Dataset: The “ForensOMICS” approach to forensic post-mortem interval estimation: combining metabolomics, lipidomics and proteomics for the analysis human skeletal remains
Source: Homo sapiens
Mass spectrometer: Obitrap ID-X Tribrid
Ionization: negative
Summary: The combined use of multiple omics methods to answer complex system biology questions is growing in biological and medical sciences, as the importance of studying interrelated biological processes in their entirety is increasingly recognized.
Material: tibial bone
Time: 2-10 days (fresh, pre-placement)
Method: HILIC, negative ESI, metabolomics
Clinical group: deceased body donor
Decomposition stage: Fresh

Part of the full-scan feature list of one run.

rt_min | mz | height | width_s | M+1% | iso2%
11.05 | 756.545 | 6.4e4 | 49 | - | -
11.07 | 694.669 | 3.2e4 | 6 | - | -
11.08 | 794.721 | 5.7e4 | 6 | 61 | -
11.11 | 820.736 | 5.9e4 | 6 | 59 | -
11.12 | 927.737 | 5.8e4 | 8 | - | -
11.13 | 954.757 | 1.3e5 | 13 | 79 | 42
11.13 | 990.799 | 8.5e4 | 24 | 37 | -
11.13 | 980.771 | 7.5e4 | 15 | 57 | -
11.13 | 938.769 | 8.2e4 | 12 | - | -
11.13 | 724.680 | 6.8e4 | 5 | 39 | -
11.13 | 758.676 | 3.7e4 | 5 | 46 | -
11.13 | 929.739 | 3.2e4 | 7 | - | -
11.14 | 768.706 | 1.0e5 | 5 | 50 | -
11.16 | 755.544 | 1.4e5 | 50 | - | -
11.16 | 846.752 | 9.3e4 | 7 | 56 | 22
11.16 | 684.338 | 3.8e4 | 29 | - | -
11.17 | 966.791 | 3.4e4 | 11 | - | -
11.18 | 530.865 | 3.2e4 | 15 | - | -
11.23 | 823.616 | 8.0e4 | 26 | - | -
11.25 | 827.583 | 5.9e4 | 22 | - | -
11.25 | 903.598 | 4.5e4 | 14 | 58 | -
11.25 | 946.648 | 4.4e4 | 14 | - | -
11.26 | 919.597 | 9.8e4 | 22 | - | -
11.26 | 726.384 | 5.0e4 | 33 | - | -
11.26 | 998.686 | 4.3e4 | 15 | - | -
11.26 | 921.599 | 4.0e4 | 20 | - | -
11.27 | 824.617 | 3.8e4 | 22 | - | -
11.28 | 822.610 | 1.1e5 | 23 | - | -
11.28 | 439.282 | 7.8e4 | 24 | - | -
11.28 | 895.652 | 3.7e4 | 13 | - | -
11.28 | 856.560 | 3.1e4 | 19 | 86 | -
11.29 | 780.823 | 4.7e4 | 59 | - | -
11.30 | 438.872 | 4.2e4 | 66 | - | -
11.30 | 409.289 | 3.4e4 | 20 | - | -
11.31 | 844.631 | 7.3e4 | 28 | 65 | -
11.31 | 820.736 | 4.2e4 | 4 | 62 | -
11.31 | 912.678 | 3.9e4 | 13 | - | -
11.31 | 568.833 | 3.3e4 | 62 | - | -
11.31 | 987.693 | 3.2e4 | 17 | - | -
11.32 | 869.630 | 1.3e5 | 25 | 59 | -
11.32 | 920.599 | 6.9e4 | 22 | - | -
11.32 | 894.649 | 5.9e4 | 15 | - | -
11.32 | 855.557 | 5.2e4 | 17 | - | -
11.32 | 846.752 | 4.9e4 | 5 | 47 | -
11.32 | 944.621 | 3.8e4 | 13 | - | -
11.32 | 991.637 | 3.3e4 | 12 | - | -
11.32 | 808.736 | 3.3e4 | 4 | - | -
11.33 | 910.680 | 7.2e4 | 25 | - | -
11.35 | 911.677 | 7.9e4 | 20 | - | -
11.35 | 482.331 | 6.5e4 | 23 | - | -
11.35 | 675.388 | 3.6e4 | 28 | - | -
11.38 | 782.721 | 5.4e4 | 5 | 53 | -
11.39 | 812.731 | 3.5e4 | 4 | - | -
11.40 | 502.857 | 5.0e4 | 100 | - | -
11.40 | 506.860 | 4.5e4 | 59 | - | -
11.41 | 644.848 | 1.2e5 | 64 | - | -
11.49 | 458.860 | 4.1e4 | 110 | - | -
11.49 | 426.846 | 3.9e4 | 48 | - | -
11.54 | 822.752 | 1.1e5 | 5 | 58 | 12
11.57 | 838.738 | 3.6e4 | 6 | 72 | 46
11.60 | 796.737 | 5.6e4 | 7 | - | -
11.64 | 752.711 | 4.9e4 | 5 | 58 | -
11.64 | 797.740 | 3.8e4 | 5 | - | -
11.65 | 504.862 | 1.3e5 | 62 | - | -
11.65 | 634.820 | 6.9e4 | 61 | 14 | -
11.65 | 498.845 | 6.8e4 | 63 | - | -
11.65 | 517.298 | 6.3e4 | 45 | - | -
11.65 | 774.805 | 3.9e4 | 20 | - | -
11.65 | 646.853 | 3.4e4 | 24 | - | -
11.66 | 698.793 | 3.5e4 | 19 | - | -
11.67 | 560.884 | 4.0e4 | 62 | - | -
11.68 | 712.836 | 7.6e4 | 58 | - | -
11.68 | 574.846 | 3.6e4 | 58 | - | -
11.70 | 578.866 | 6.1e4 | 32 | - | -
11.71 | 718.853 | 5.1e4 | 24 | - | -
11.71 | 370.242 | 4.5e4 | 21 | - | -
11.72 | 572.849 | 1.0e5 | 57 | - | -
11.72 | 870.631 | 9.6e4 | 16 | - | -
11.72 | 520.908 | 8.6e4 | 62 | - | -
11.72 | 566.832 | 7.2e4 | 58 | - | -
11.72 | 944.621 | 4.5e4 | 11 | - | -
11.72 | 920.599 | 4.4e4 | 14 | 55 | -
11.72 | 903.599 | 4.4e4 | 14 | 91 | -
11.72 | 650.366 | 3.6e4 | 18 | 49 | -
11.73 | 881.662 | 8.2e4 | 22 | - | -
11.73 | 844.630 | 6.9e4 | 9 | - | -
11.73 | 997.683 | 5.1e4 | 14 | 85 | 49
11.73 | 979.758 | 4.6e4 | 12 | - | -
11.73 | 606.322 | 4.5e4 | 18 | - | -
11.73 | 855.557 | 4.1e4 | 12 | - | -
11.73 | 781.573 | 3.9e4 | 10 | - | -
11.75 | 510.879 | 6.4e4 | 61 | - | -
11.75 | 1034.676 | 3.3e4 | 9 | - | -
11.75 | 823.617 | 7.3e4 | 13 | 51 | -
11.75 | 977.757 | 7.2e4 | 13 | 89 | -
11.75 | 776.811 | 3.4e4 | 17 | - | -
11.76 | 483.326 | 8.8e4 | 16 | 31 | -
11.76 | 439.281 | 8.3e4 | 18 | 32 | -
11.76 | 894.649 | 6.0e4 | 12 | 68 | -
11.76 | 702.807 | 5.1e4 | 56 | - | -
